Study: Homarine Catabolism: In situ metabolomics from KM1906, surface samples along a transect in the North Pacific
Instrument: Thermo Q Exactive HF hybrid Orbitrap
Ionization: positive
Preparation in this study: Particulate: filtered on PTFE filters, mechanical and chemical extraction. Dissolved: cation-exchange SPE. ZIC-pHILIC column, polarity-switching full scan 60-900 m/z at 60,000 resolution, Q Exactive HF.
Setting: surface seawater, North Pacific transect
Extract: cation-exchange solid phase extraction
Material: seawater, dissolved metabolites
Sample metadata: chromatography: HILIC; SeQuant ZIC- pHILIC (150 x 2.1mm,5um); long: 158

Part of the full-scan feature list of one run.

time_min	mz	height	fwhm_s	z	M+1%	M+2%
9.40	128.071	1.5e4	12	-	-	-
9.42	354.051	7.0e4	255	-	-	-
9.42	226.107	3.6e4	28	-	-	-
9.42	285.200	2.0e4	36	-	-	-
9.42	133.061	1.9e4	7	-	-	-
9.42	124.039	1.6e4	25	-	-	-
9.42	447.347	1.5e4	16	-	-	-
9.43	198.011	3.7e4	24	-	-	-
9.43	336.862	2.7e4	32	-	-	-
9.43	458.847	2.2e4	29	-	-	-
9.43	180.982	1.6e4	7	-	-	-
9.45	276.895	3.3e4	34	-	-	-
9.45	216.067	1.8e4	38	-	-	-
9.45	138.055	1.7e4	10	-	-	-
9.45	141.030	1.7e4	14	-	-	-
9.45	221.141	1.6e4	17	-	-	-
9.45	574.853	1.5e4	37	-	-	-
9.47	210.930	2.1e4	75	-	-	-
9.47	107.061	1.9e4	62	-	-	-
9.47	148.039	1.6e4	29	-	-	-
9.47	338.859	1.6e4	7	-	-	-
9.48	125.082	1.7e4	14	-	-	-
9.48	213.094	1.6e4	20	-	-	-
9.48	114.067	1.6e4	82	-	-	-
9.50	353.936	2.5e4	25	-	-	-
9.50	150.125	1.8e4	14	-	-	-
9.50	137.082	1.5e4	15	-	-	-
9.50	392.961	1.5e4	23	-	-	-
9.51	115.087	1.9e4	18	-	-	-
9.53	414.839	2.1e4	19	-	-	-
9.53	222.950	1.7e4	50	-	-	-
9.53	354.873	1.5e4	15	-	-	-
9.54	186.953	3.6e4	261	-	-	-
9.54	202.964	1.4e4	7	-	-	-
9.56	208.935	3.6e4	198	-	-	-
9.56	96.056	2.5e4	25	-	-	-
9.56	127.075	1.7e4	70	-	-	-
9.56	106.053	1.5e4	13	-	-	-
9.56	211.097	1.5e4	28	-	-	-
9.56	123.067	1.4e4	19	-	-	-
9.57	166.086	3.3e4	20	-	-	-
9.57	234.134	2.3e4	41	-	-	-
9.57	332.186	2.2e4	131	-	-	-
9.57	680.481	1.9e4	9	-	-	-
9.57	157.170	1.5e4	9	-	-	-
9.57	230.175	1.5e4	74	-	-	-
9.59	141.114	6.6e4	152	-	-	-
9.62	89.035	5.0e4	21	-	-	-
9.62	170.118	2.0e4	26	-	-	-
9.62	340.349	1.7e4	58	-	-	-
9.62	155.118	1.6e4	13	-	-	-
9.62	109.065	1.6e4	35	-	-	-
9.64	256.059	2.6e4	73	-	-	-
9.64	200.968	2.5e4	95	-	-	-
9.64	154.059	2.3e4	17	-	-	-
9.64	129.102	1.9e4	25	-	-	-
9.64	390.965	1.8e4	38	-	-	-
9.64	160.097	1.6e4	51	-	-	-
9.64	148.097	1.5e4	14	-	-	-
9.64	180.982	1.5e4	9	-	-	-
9.64	186.197	1.4e4	26	-	-	-
9.65	202.144	1.6e4	11	-	-	-
9.69	212.033	4.2e4	46	-	-	-
9.69	479.865	1.7e4	53	-	-	-
9.69	138.055	1.6e4	25	-	-	-
9.69	148.039	1.6e4	12	-	-	-
9.72	139.075	1.7e4	12	-	-	-
9.72	144.081	1.5e4	43	-	-	-
9.72	294.877	1.4e4	20	-	-	-
9.73	105.069	1.9e4	103	-	-	-
9.73	398.913	1.9e4	25	-	-	-
9.73	229.199	1.6e4	15	-	-	-
9.73	252.025	1.6e4	9	-	-	-
9.75	316.188	3.8e4	173	-	-	-
9.75	187.144	3.7e4	13	-	-	-
9.75	291.069	2.2e4	75	-	-	-
9.75	143.107	1.9e4	58	-	-	-
9.75	127.112	1.8e4	36	-	-	-
9.75	213.094	1.7e4	16	-	-	-
9.75	185.154	1.7e4	13	-	-	-
9.75	111.081	1.7e4	63	-	-	-
9.75	434.039	1.5e4	10	-	-	-
9.76	422.870	1.8e4	27	-	-	-
9.76	122.072	1.5e4	22	-	-	-
9.76	131.163	1.5e4	37	-	-	-
9.76	268.250	1.4e4	11	-	-	-
9.78	191.054	5.0e4	16	-	-	-
9.78	96.033	2.1e4	22	-	-	-
9.78	183.102	1.9e4	53	-	-	-
9.78	105.070	1.4e4	19	-	-	-
9.80	145.057	1.6e4	11	-	-	-
9.80	477.869	1.5e4	21	-	-	-
9.81	184.035	4.2e4	14	-	-	-
9.81	179.074	3.3e4	13	-	-	-
9.81	162.053	2.8e4	11	-	-	-
9.81	136.047	2.2e4	15	-	-	-
9.81	358.877	2.0e4	22	-	-	-
9.81	188.128	1.8e4	83	-	-	-
9.81	206.017	1.7e4	9	-	-	-
9.81	161.056	1.6e4	11	-	-	-
9.81	89.060	1.6e4	26	-	-	-
9.81	209.154	1.4e4	17	-	-	-
9.83	266.101	2.3e4	39	-	-	-
9.83	396.395	2.3e4	42	-	-	-
9.83	167.039	2.3e4	14	-	-	-
9.83	210.930	2.0e4	68	-	-	-
9.83	188.027	2.0e4	13	-	-	-
9.83	227.296	1.7e4	10	-	-	-
9.83	212.212	1.6e4	22	-	-	-
9.83	460.855	1.6e4	7	-	-	-
9.83	137.082	1.5e4	16	-	-	-
9.83	680.481	1.5e4	8	-	-	-
9.84	402.885	2.9e4	45	-	-	-
9.84	178.107	1.9e4	29	-	-	-
9.84	171.102	1.7e4	14	-	-	-
9.86	230.916	3.0e4	122	-	-	-
9.86	178.123	2.5e4	111	-	-	-
9.86	375.887	1.7e4	15	-	-	-
9.86	213.036	1.4e4	8	-	-	-
9.87	304.900	1.7e4	13	-	-	-
9.87	153.066	1.7e4	10	-	-	-
9.87	574.853	1.7e4	16	-	-	-
9.87	259.169	1.7e4	8	-	-	-
9.87	87.064	1.6e4	73	-	-	-
9.87	222.950	1.5e4	8	-	-	-
9.89	106.053	1.7e4	17	-	-	-
9.90	226.035	1.6e4	30	-	-	-
9.90	141.983	1.5e4	38	-	-	-
9.92	182.045	3.3e4	16	-	-	-
9.92	212.056	2.7e4	15	-	-	-
9.92	274.894	2.0e4	30	-	-	-
9.92	151.097	1.8e4	25	-	-	-
9.92	369.135	1.8e4	32	-	-	-
9.92	164.971	1.7e4	71	-	-	-
9.92	202.144	1.6e4	18	-	-	-
9.92	476.892	1.6e4	12	-	-	-
9.92	356.280	1.6e4	38	-	-	-
9.92	126.092	1.4e4	27	-	-	-
9.94	100.040	4.1e4	23	-	-	-
9.94	163.116	2.5e4	22	-	-	-
9.94	143.045	1.8e4	17	-	-	-
9.95	214.984	2.6e4	55	-	-	-
9.97	166.975	1.9e4	69	-	-	-
9.98	314.147	1.9e4	64	-	-	-
10.00	174.998	1.9e4	19	-	-	-
10.00	278.995	1.5e4	22	-	-	-
10.03	436.343	2.2e4	22	-	-	-
10.03	227.296	1.7e4	5	-	-	-
10.03	300.977	1.6e4	18	-	-	-
10.03	185.154	1.6e4	9	-	-	-
10.03	153.128	1.6e4	9	-	-	-
10.04	86.097	2.6e4	20	-	-	-
10.04	106.066	2.0e4	25	-	-	-
10.04	224.113	1.8e4	15	-	-	-
10.04	297.973	1.6e4	11	-	-	-
10.04	150.128	1.5e4	6	-	-	-
10.04	155.118	1.4e4	20	-	-	-
10.06	96.056	4.7e4	15	-	-	-
10.06	84.056	3.4e4	14	-	-	-
10.06	69.045	3.4e4	18	-	-	-
10.06	107.061	3.0e4	17	-	-	-
10.06	162.985	2.7e4	206	-	-	-
10.06	71.050	2.2e4	77	-	-	-
10.06	124.051	2.1e4	19	-	-	-
10.06	353.936	1.9e4	38	-	-	-
10.06	148.039	1.9e4	15	-	-	-
10.06	369.135	1.8e4	79	-	-	-
10.06	291.965	1.7e4	14	-	-	-
10.06	230.175	1.4e4	7	-	-	-
10.08	165.058	3.1e4	17	-	-	-
10.08	154.050	3.1e4	12	-	-	-
10.08	170.154	1.9e4	126	-	-	-
10.08	272.143	1.5e4	8	-	-	-
10.09	120.056	3.6e4	10	-	-	-
10.09	140.082	2.1e4	75	-	-	-
10.09	140.143	2.1e4	21	-	-	-
10.09	239.026	2.0e4	19	-	-	-
10.09	135.067	2.0e4	6	-	-	-
10.09	220.118	2.0e4	14	-	-	-
10.09	284.295	1.7e4	58	-	-	-
10.09	73.085	1.7e4	33	-	-	-
10.09	289.176	1.6e4	9	-	-	-
10.09	138.055	1.6e4	30	-	-	-
10.11	104.107	5.8e4	44	-	-	-
10.11	136.062	2.2e4	23	-	-	-
10.12	205.068	4.8e4	16	-	-	-
10.12	244.118	4.7e4	104	-	-	-
10.12	360.180	2.2e4	50	-	-	-
10.12	268.250	1.9e4	18	-	-	-
10.12	122.060	1.8e4	59	-	-	-
10.12	106.972	1.8e4	35	-	-	-
10.12	430.025	1.7e4	64	-	-	-
10.12	318.896	1.6e4	10	-	-	-
10.12	202.180	1.6e4	27	-	-	-
10.12	73.040	1.6e4	18	-	-	-
10.12	136.950	1.6e4	15	-	-	-
10.14	77.039	2.9e4	123	-	-	-
10.14	110.060	1.9e4	25	-	-	-
10.14	139.075	1.7e4	39	-	-	-
10.14	180.102	1.6e4	42	-	-	-
10.14	261.144	1.6e4	25	-	-	-
10.14	241.003	1.4e4	14	-	-	-
10.15	201.087	1.8e4	16	-	-	-
10.15	257.037	1.8e4	15	-	-	-
10.15	101.079	1.5e4	8	-	-	-
10.15	193.134	1.5e4	52	-	-	-
10.15	251.223	1.4e4	13	-	-	-
10.17	288.290	1.9e4	40	-	-	-
10.17	147.080	1.9e4	93	-	-	-
10.17	211.097	1.7e4	16	-	-	-
10.17	84.081	1.4e4	19	-	-	-
10.18	195.077	2.7e4	17	-	-	-
10.20	204.106	3.5e4	17	-	-	-
10.20	183.161	2.9e4	85	-	-	-
10.20	196.976	2.1e4	62	-	-	-
10.20	126.075	1.6e4	7	-	-	-
10.20	381.298	1.5e4	20	-	-	-
10.20	360.324	1.4e4	33	-	-	-
10.21	313.176	1.7e4	5	-	-	-
10.21	115.087	1.6e4	24	-	-	-
10.21	216.160	1.6e4	11	-	-	-
10.21	222.950	1.5e4	12	-	-	-
10.23	98.061	1.9e4	31	-	-	-
10.23	226.036	1.5e4	5	-	-	-
10.25	158.046	4.0e4	15	-	-	-
10.25	227.293	1.8e4	21	-	-	-
10.25	126.092	1.6e4	21	-	-	-
10.26	120.085	2.7e4	16	-	-	-
10.28	117.066	3.4e4	25	-	-	-
10.28	114.067	1.6e4	22	-	-	-
10.29	160.982	3.2e4	20	-	-	-
10.29	182.964	2.1e4	9	-	-	-
10.29	384.359	1.6e4	15	-	-	-
10.29	145.097	1.4e4	14	-	-	-
10.31	152.128	1.5e4	52	-	-	-
10.32	122.085	2.0e4	17	-	-	-
10.32	92.071	2.0e4	67	-	-	-
10.32	143.011	1.4e4	8	-	-	-
10.32	246.099	1.4e4	29	-	-	-
10.34	162.076	2.8e4	16	-	-	-
10.34	367.072	1.9e4	19	-	-	-
10.34	574.853	1.8e4	16	-	-	-
10.34	396.395	1.6e4	35	-	-	-
10.35	159.077	2.1e4	24	-	-	-
10.35	329.280	2.0e4	54	-	-	-
10.35	73.065	2.0e4	71	-	-	-
10.35	139.112	1.9e4	99	-	-	-
10.35	357.099	1.8e4	32	-	-	-
10.35	66.035	1.8e4	13	-	-	-
10.35	343.154	1.7e4	38	-	-	-
10.35	130.061	1.6e4	7	-	-	-
10.35	319.930	1.6e4	12	-	-	-
10.35	130.134	1.5e4	9	-	-	-
10.37	147.040	2.7e4	13	-	-	-
10.37	416.374	1.8e4	38	-	-	-
10.37	222.950	1.7e4	12	-	-	-
10.37	304.900	1.6e4	7	-	-	-
10.37	230.175	1.5e4	27	-	-	-
10.40	134.081	3.7e4	17	-	-	-
10.42	97.017	7.5e4	63	-	-	-
10.42	304.248	2.2e4	33	-	-	-
10.42	198.149	1.7e4	31	-	-	-
10.42	274.910	1.5e4	18	-	-	-
10.43	417.847	2.0e4	24	-	-	-
10.43	165.095	1.8e4	16	-	-	-
10.45	120.066	5.8e4	19	-	-	-
10.45	141.955	3.5e4	26	-	-	-
10.45	126.053	3.0e4	76	-	-	-
10.45	75.094	1.8e4	37	-	-	-
10.45	157.097	1.7e4	21	-	-	-
10.45	124.050	1.5e4	7	-	-	-
10.46	176.128	4.5e4	17	-	-	-
10.46	300.977	2.0e4	16	-	-	-
10.46	174.994	1.9e4	93	-	-	-
10.46	381.298	1.7e4	35	-	-	-
10.46	380.859	1.6e4	35	-	-	-
10.46	186.149	1.6e4	18	-	-	-
10.48	107.967	3.5e4	118	-	-	-
10.48	203.103	2.5e4	27	-	-	-
10.48	223.038	2.0e4	26	-	-	-
10.48	202.933	1.5e4	10	-	-	-
10.49	338.870	4.9e4	50	-	-	-
10.49	176.092	3.7e4	67	-	-	-
10.49	182.048	1.9e4	77	-	-	-
10.49	322.867	1.9e4	57	-	-	-
10.49	213.093	1.6e4	6	-	-	-
10.49	173.129	1.6e4	17	-	-	-
10.51	267.002	2.4e4	15	-	-	-
10.51	375.887	2.2e4	25	-	-	-
10.51	188.948	2.0e4	32	-	-	-
10.51	179.064	1.9e4	37	-	-	-
10.51	151.097	1.8e4	45	-	-	-
10.51	159.065	1.8e4	14	-	-	-
10.51	498.797	1.7e4	6	-	-	-
10.51	310.926	1.5e4	7	-	-	-
10.53	245.020	2.7e4	10	-	-	-
10.53	556.842	2.3e4	19	-	-	-
10.53	480.862	1.6e4	5	-	-	-
10.53	476.891	1.5e4	19	-	-	-
10.53	680.481	1.5e4	19	-	-	-
10.56	250.129	2.0e4	19	-	-	-
10.56	294.877	1.9e4	83	-	-	-
10.56	116.053	1.4e4	20	-	-	-
10.57	149.060	4.6e4	252	-	-	-
10.57	125.082	2.0e4	156	-	-	-
10.57	219.936	1.6e4	34	-	-	-
10.57	319.930	1.6e4	16	-	-	-
10.59	288.290	1.9e4	101	-	-	-
10.59	211.097	1.9e4	24	-	-	-
10.59	398.913	1.6e4	38	-	-	-
10.60	248.164	1.4e4	59	-	-	-
10.62	140.082	1.8e4	66	-	-	-
10.65	185.154	1.7e4	31	-	-	-
10.67	358.877	2.4e4	22	-	-	-
10.67	158.118	1.5e4	10	-	-	-
10.68	252.144	5.6e4	20	1	16	-
10.68	188.128	1.7e4	13	-	-	-
10.68	304.900	1.7e4	21	-	-	-
10.68	374.853	1.6e4	14	-	-	-
10.68	139.075	1.5e4	17	-	-	-
10.70	390.964	1.7e4	40	-	-	-
10.70	176.007	1.5e4	16	-	-	-
10.71	198.149	1.5e4	5	-	-	-
10.73	113.060	1.8e4	41	-	-	-
10.73	249.013	1.7e4	19	-	-	-
10.74	124.041	2.0e4	12	-	-	-
10.76	385.099	1.6e4	19	-	-	-
10.76	314.886	1.6e4	6	-	-	-
10.76	183.102	1.4e4	15	-	-	-
10.78	214.003	5.4e4	18	-	-	-
10.78	382.130	2.6e4	92	-	-	-
10.78	208.127	2.5e4	94	-	-	-
10.78	193.056	1.5e4	14	-	-	-
10.78	128.082	1.5e4	10	-	-	-
10.78	154.025	1.5e4	14	-	-	-
10.78	115.076	1.5e4	18	-	-	-
10.79	220.118	2.7e4	17	-	-	-
10.79	325.033	2.3e4	13	-	-	-
10.79	360.324	1.9e4	8	-	-	-
10.79	131.082	1.7e4	18	-	-	-
10.79	109.065	1.6e4	15	-	-	-
10.79	128.107	1.5e4	13	-	-	-
10.79	243.207	1.4e4	23	-	-	-
10.81	171.074	3.6e4	11	-	-	-
10.81	215.038	3.0e4	16	-	-	-
10.81	279.975	2.3e4	14	-	-	-
10.81	529.928	1.8e4	15	-	-	-
10.81	185.117	1.6e4	22	-	-	-
10.81	210.930	1.4e4	16	-	-	-
10.82	250.047	1.9e4	13	-	-	-
10.82	210.197	1.6e4	19	-	-	-
10.82	73.065	1.6e4	28	-	-	-
10.82	353.936	1.4e4	8	-	-	-
10.84	129.041	2.9e4	15	-	-	-
10.84	147.074	2.7e4	16	-	-	-
10.85	196.976	2.3e4	33	-	-	-
10.85	369.958	2.2e4	15	-	-	-
10.85	189.985	1.9e4	14	-	-	-
10.85	358.201	1.8e4	29	-	-	-
10.87	111.069	4.3e4	19	-	-	-
10.87	89.060	1.5e4	9	-	-	-
10.90	179.074	7.2e4	16	-	-	-
10.90	101.108	4.0e4	119	-	-	-
10.90	106.972	2.1e4	34	-	-	-
10.90	179.064	1.5e4	6	-	-	-
10.92	60.058	5.2e4	180	-	-	-
10.92	94.078	1.5e4	16	-	-	-
10.93	243.109	1.6e4	14	-	-	-
10.95	143.107	1.7e4	33	-	-	-
10.96	90.056	6.5e4	23	-	-	-
10.96	137.038	3.6e4	18	-	-	-
10.98	245.113	2.4e4	19	-	-	-
10.98	201.087	2.2e4	17	-	-	-
10.98	456.883	1.9e4	93	-	-	-
10.98	152.128	1.5e4	32	-	-	-
10.99	217.004	1.7e4	14	-	-	-
10.99	140.143	1.4e4	62	-	-	-
11.01	274.932	1.8e4	13	-	-	-
11.01	202.180	1.8e4	103	-	-	-
11.01	319.930	1.6e4	20	-	-	-
11.01	202.144	1.5e4	13	-	-	-
11.03	144.081	2.1e4	37	-	-	-
11.03	128.107	1.8e4	17	-	-	-
11.03	121.101	1.6e4	13	-	-	-
11.03	98.061	1.5e4	9	-	-	-
11.04	110.072	6.0e4	45	-	-	-
11.04	96.056	4.4e4	18	-	-	-
11.04	85.051	3.3e4	19	-	-	-
11.04	120.056	3.2e4	11	-	-	-
11.04	218.045	2.9e4	20	-	-	-
11.04	97.051	2.2e4	15	-	-	-
11.04	251.985	1.9e4	251	-	-	-
11.04	179.064	1.8e4	19	-	-	-
11.04	252.046	1.8e4	28	-	-	-
11.04	186.149	1.7e4	20	-	-	-
11.04	106.066	1.7e4	8	-	-	-
11.04	416.374	1.6e4	63	-	-	-
11.04	133.074	1.5e4	10	-	-	-
11.04	135.067	1.5e4	23	-	-	-
11.06	193.053	4.4e4	12	-	-	-
